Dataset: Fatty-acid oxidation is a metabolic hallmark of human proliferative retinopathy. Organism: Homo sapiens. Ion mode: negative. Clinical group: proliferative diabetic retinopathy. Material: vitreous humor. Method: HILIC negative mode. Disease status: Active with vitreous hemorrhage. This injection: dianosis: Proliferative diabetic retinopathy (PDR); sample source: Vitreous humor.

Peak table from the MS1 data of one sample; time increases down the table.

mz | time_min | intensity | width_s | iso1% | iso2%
492.990 | 3.67 | 3.5e5 | 14 | - | -
510.025 | 3.67 | 2.0e5 | 3 | - | -
731.036 | 3.67 | 2.0e5 | 2 | - | -
701.026 | 3.67 | 1.4e5 | 2 | - | -
169.017 | 3.67 | 3.1e5 | 6 | - | -
599.381 | 3.67 | 1.9e5 | 1 | - | -
266.101 | 3.67 | 1.6e5 | 2 | - | -
467.011 | 3.67 | 1.5e5 | 2 | - | -
253.021 | 3.67 | 1.5e5 | 6 | - | -
476.339 | 3.67 | 1.3e5 | 3 | - | -
176.984 | 3.68 | 4.0e5 | 21 | - | -
141.005 | 3.68 | 3.7e5 | 6 | - | -
267.090 | 3.68 | 2.4e5 | 2 | - | -
317.021 | 3.68 | 2.0e5 | 6 | - | -
83.011 | 3.68 | 1.9e5 | 2 | - | -
214.079 | 3.68 | 1.8e5 | 3 | - | -
212.086 | 3.68 | 3.5e5 | 17 | - | -
410.988 | 3.68 | 3.4e5 | 15 | - | -
214.082 | 3.68 | 2.4e5 | 3 | - | -
222.992 | 3.68 | 2.3e5 | 2 | - | -
554.372 | 3.68 | 2.2e5 | 2 | - | -
283.029 | 3.68 | 1.8e5 | 2 | - | -
124.991 | 3.68 | 9.9e5 | 8 | - | -
408.284 | 3.68 | 4.4e5 | 25 | - | -
673.030 | 3.68 | 2.3e5 | 10 | - | -
489.284 | 3.68 | 2.1e5 | 3 | - | -
278.154 | 3.68 | 1.6e5 | 4 | - | -
163.061 | 3.68 | 1.4e5 | 2 | - | -
157.012 | 3.68 | 1.3e5 | 8 | - | -
254.961 | 3.69 | 1.9e5 | 4 | - | -
257.070 | 3.69 | 1.5e5 | 3 | - | -
179.056 | 3.70 | 2.8e5 | 8 | - | -
101.061 | 3.70 | 2.6e5 | 4 | - | -
250.108 | 3.70 | 1.4e5 | 7 | - | -
186.974 | 3.70 | 5.6e5 | 17 | - | -
212.083 | 3.70 | 3.8e5 | 14 | - | -
82.003 | 3.70 | 1.9e5 | 1 | - | -
133.051 | 3.71 | 1.1e6 | 10 | - | -
211.059 | 3.71 | 3.7e5 | 9 | - | -
235.112 | 3.71 | 2.5e5 | 11 | - | -
691.388 | 3.71 | 2.2e5 | 4 | - | -
475.307 | 3.71 | 2.1e5 | 3 | - | -
617.349 | 3.71 | 2.0e5 | 9 | - | -
432.265 | 3.71 | 1.7e5 | 4 | - | -
209.074 | 3.71 | 1.7e5 | 2 | - | -
592.029 | 3.71 | 1.5e5 | 6 | - | -
509.314 | 3.72 | 1.4e5 | 2 | - | -
177.047 | 3.72 | 2.1e5 | 11 | - | -
82.003 | 3.72 | 1.7e5 | 2 | - | -
223.009 | 3.73 | 1.9e5 | 2 | - | -
399.024 | 3.73 | 1.7e5 | 4 | - | -
605.041 | 3.73 | 1.7e5 | 2 | - | -
242.176 | 3.73 | 3.3e5 | 6 | - | -
157.032 | 3.73 | 1.4e5 | 2 | - | -
434.299 | 3.74 | 2.7e5 | 9 | - | -
331.000 | 3.74 | 1.9e5 | 6 | - | -
101.024 | 3.75 | 4.6e5 | 13 | - | -
174.059 | 3.75 | 3.1e5 | 17 | - | -
328.985 | 3.75 | 1.5e5 | 6 | - | -
98.025 | 3.75 | 1.5e5 | 2 | - | -
390.255 | 3.75 | 3.4e5 | 15 | - | -
195.051 | 3.75 | 3.0e5 | 2 | - | -
420.265 | 3.75 | 1.7e5 | 1 | - | -
205.054 | 3.75 | 1.7e5 | 2 | - | -
214.079 | 3.75 | 1.4e5 | 2 | - | -
192.070 | 3.76 | 4.6e5 | 22 | - | -
194.053 | 3.76 | 3.2e5 | 17 | - | -
493.318 | 3.76 | 2.7e5 | 3 | - | -
385.008 | 3.76 | 2.2e5 | 8 | - | -
416.270 | 3.76 | 1.6e5 | 2 | - | -
235.018 | 3.76 | 1.5e5 | 4 | - | -
383.234 | 3.76 | 1.5e5 | 2 | - | -
117.001 | 3.76 | 1.5e5 | 6 | - | -
709.355 | 3.76 | 1.3e5 | 1 | - | -
212.065 | 3.76 | 3.6e5 | 6 | - | -
139.038 | 3.76 | 1.8e5 | 5 | - | -
450.323 | 3.76 | 1.8e5 | 2 | - | -
161.046 | 3.76 | 1.4e5 | 1 | - | -
321.197 | 3.77 | 1.5e5 | 2 | - | -
467.302 | 3.77 | 4.0e5 | 6 | - | -
463.307 | 3.77 | 3.5e5 | 13 | - | -
128.005 | 3.77 | 2.7e5 | 5 | - | -
526.346 | 3.77 | 2.6e5 | 12 | - | -
673.377 | 3.77 | 1.5e5 | 2 | - | -
217.003 | 3.78 | 1.0e6 | 25 | - | -
435.276 | 3.78 | 2.7e5 | 4 | - | -
553.338 | 3.78 | 1.6e5 | 2 | - | -
463.013 | 3.78 | 1.6e5 | 4 | - | -
89.024 | 3.78 | 1.6e6 | 12 | - | -
485.313 | 3.78 | 9.0e5 | 26 | 30 | -
599.381 | 3.78 | 2.1e5 | 2 | - | -
442.271 | 3.78 | 1.8e5 | 3 | - | -
209.073 | 3.78 | 1.7e5 | 3 | - | -
261.127 | 3.78 | 1.6e5 | 3 | - | -
143.035 | 3.78 | 1.4e5 | 3 | - | -
337.111 | 3.78 | 5.9e5 | 7 | - | -
512.331 | 3.78 | 5.0e5 | 17 | - | -
537.343 | 3.78 | 3.8e5 | 16 | - | -
419.114 | 3.78 | 3.7e5 | 6 | - | -
481.318 | 3.78 | 3.6e5 | 6 | - | -
431.053 | 3.78 | 2.4e5 | 7 | - | -
635.360 | 3.78 | 2.0e5 | 4 | - | -
253.021 | 3.78 | 1.9e5 | 1 | - | -
535.328 | 3.78 | 1.6e5 | 4 | - | -
569.372 | 3.78 | 1.6e5 | 1 | - | -
525.343 | 3.79 | 7.6e5 | 27 | - | -
212.065 | 3.79 | 4.1e5 | 10 | - | -
492.286 | 3.79 | 2.8e5 | 12 | 18 | -
136.991 | 3.79 | 2.0e5 | 3 | - | -
406.250 | 3.79 | 1.8e5 | 6 | - | -
391.238 | 3.79 | 1.8e5 | 3 | - | -
157.032 | 3.79 | 1.5e5 | 4 | - | -
513.055 | 3.79 | 1.4e5 | 3 | - | -
131.046 | 3.79 | 1.6e6 | 5 | - | -
213.049 | 3.79 | 9.4e5 | 5 | - | -
113.036 | 3.79 | 2.7e5 | 4 | - | -
76.970 | 3.79 | 2.3e5 | 7 | - | -
414.254 | 3.79 | 2.2e5 | 3 | - | -
141.002 | 3.79 | 2.1e5 | 2 | - | -
468.286 | 3.80 | 5.3e5 | 22 | 30 | -
425.292 | 3.80 | 5.2e5 | 16 | - | -
365.223 | 3.80 | 4.9e5 | 22 | 15 | -
108.996 | 3.80 | 4.0e5 | 7 | - | -
212.067 | 3.80 | 2.7e5 | 2 | - | -
510.296 | 3.80 | 1.5e5 | 8 | - | -
87.045 | 3.80 | 1.4e5 | 2 | - | -
433.297 | 3.80 | 1.2e6 | 28 | - | -
508.317 | 3.80 | 2.5e5 | 8 | - | -
482.302 | 3.80 | 2.4e5 | 5 | - | -
200.989 | 3.80 | 2.3e5 | 3 | - | -
374.014 | 3.80 | 1.5e5 | 1 | - | -
495.304 | 3.80 | 1.5e5 | 3 | - | -
377.056 | 3.80 | 1.4e5 | 3 | - | -
727.364 | 3.80 | 1.4e5 | 2 | - | -
643.364 | 3.80 | 1.3e5 | 2 | - | -
114.020 | 3.80 | 1.3e5 | 3 | - | -
349.050 | 3.81 | 3.8e5 | 8 | - | -
160.911 | 3.81 | 3.0e5 | 9 | - | -
501.117 | 3.81 | 2.3e5 | 5 | - | -
157.048 | 3.81 | 2.0e5 | 2 | - | -
295.052 | 3.81 | 1.7e5 | 3 | - | -
73.029 | 3.81 | 1.4e5 | 3 | - | -
267.046 | 3.81 | 4.2e5 | 8 | - | -
174.108 | 3.81 | 3.2e5 | 7 | - | -
329.128 | 3.81 | 2.1e5 | 6 | - | -
131.083 | 3.82 | 6.9e5 | 8 | - | -
229.069 | 3.82 | 4.6e5 | 6 | - | -
182.013 | 3.82 | 1.3e5 | 3 | - | -
80.917 | 3.82 | 1.7e6 | 2 | - | -
345.107 | 3.82 | 3.3e5 | 5 | - | -
246.981 | 3.82 | 2.7e5 | 3 | - | -
451.307 | 3.82 | 1.6e5 | 3 | - | -
506.302 | 3.82 | 1.4e5 | 3 | - | -
178.087 | 3.83 | 1.6e5 | 2 | - | -
263.103 | 3.83 | 1.4e6 | 5 | 15 | -
258.047 | 3.83 | 4.4e5 | 5 | - | -
709.353 | 3.83 | 1.5e5 | 2 | - | -
469.270 | 3.83 | 1.4e5 | 3 | - | -
340.051 | 3.84 | 3.0e5 | 4 | - | -
303.005 | 3.84 | 2.4e5 | 2 | - | -
130.051 | 3.84 | 8.9e5 | 5 | - | -
449.292 | 3.84 | 5.2e5 | 24 | 23 | -
364.239 | 3.84 | 4.6e5 | 23 | - | -
214.082 | 3.84 | 2.3e5 | 4 | - | -
128.005 | 3.84 | 2.2e5 | 3 | - | -
318.069 | 3.84 | 2.2e5 | 5 | - | -
154.947 | 3.84 | 1.8e5 | 4 | - | -
463.013 | 3.84 | 1.5e5 | 2 | - | -
494.302 | 3.85 | 5.6e5 | 17 | - | -
88.040 | 3.85 | 3.4e5 | 7 | - | -
439.307 | 3.85 | 1.8e5 | 3 | - | -
212.054 | 3.85 | 3.2e5 | 5 | - | -
422.054 | 3.85 | 2.6e5 | 3 | - | -
306.149 | 3.85 | 1.3e5 | 2 | - | -
137.024 | 3.85 | 1.5e6 | 7 | - | -
116.972 | 3.85 | 5.6e5 | 1 | - | -
160.922 | 3.85 | 5.0e5 | 4 | - | -
381.010 | 3.85 | 2.1e5 | 4 | - | -
551.359 | 3.85 | 2.0e5 | 1 | - | -
214.079 | 3.85 | 2.0e5 | 2 | - | -
220.065 | 3.85 | 1.3e5 | 2 | - | -
230.065 | 3.85 | 1.3e5 | 3 | - | -
331.000 | 3.86 | 1.8e5 | 2 | - | -
413.003 | 3.86 | 1.6e5 | 3 | - | -
538.346 | 3.86 | 1.4e5 | 4 | - | -
459.312 | 3.86 | 1.4e5 | 6 | - | -
162.920 | 3.87 | 3.8e5 | 5 | - | -
177.023 | 3.87 | 3.1e5 | 6 | - | -
505.217 | 3.87 | 1.8e5 | 2 | - | -
350.045 | 3.87 | 3.5e5 | 4 | - | -
290.024 | 3.87 | 1.6e5 | 2 | - | -
530.341 | 3.87 | 1.5e5 | 2 | - | -
497.313 | 3.87 | 1.4e5 | 1 | - | -
196.025 | 3.87 | 1.4e5 | 5 | - | -
533.231 | 3.87 | 1.4e5 | 2 | - | -
499.040 | 3.88 | 6.3e5 | 4 | - | -
266.076 | 3.88 | 3.3e5 | 6 | - | -
432.048 | 3.88 | 2.6e5 | 3 | - | -
138.028 | 3.88 | 1.5e5 | 7 | - | -
514.051 | 3.88 | 1.5e5 | 2 | - | -
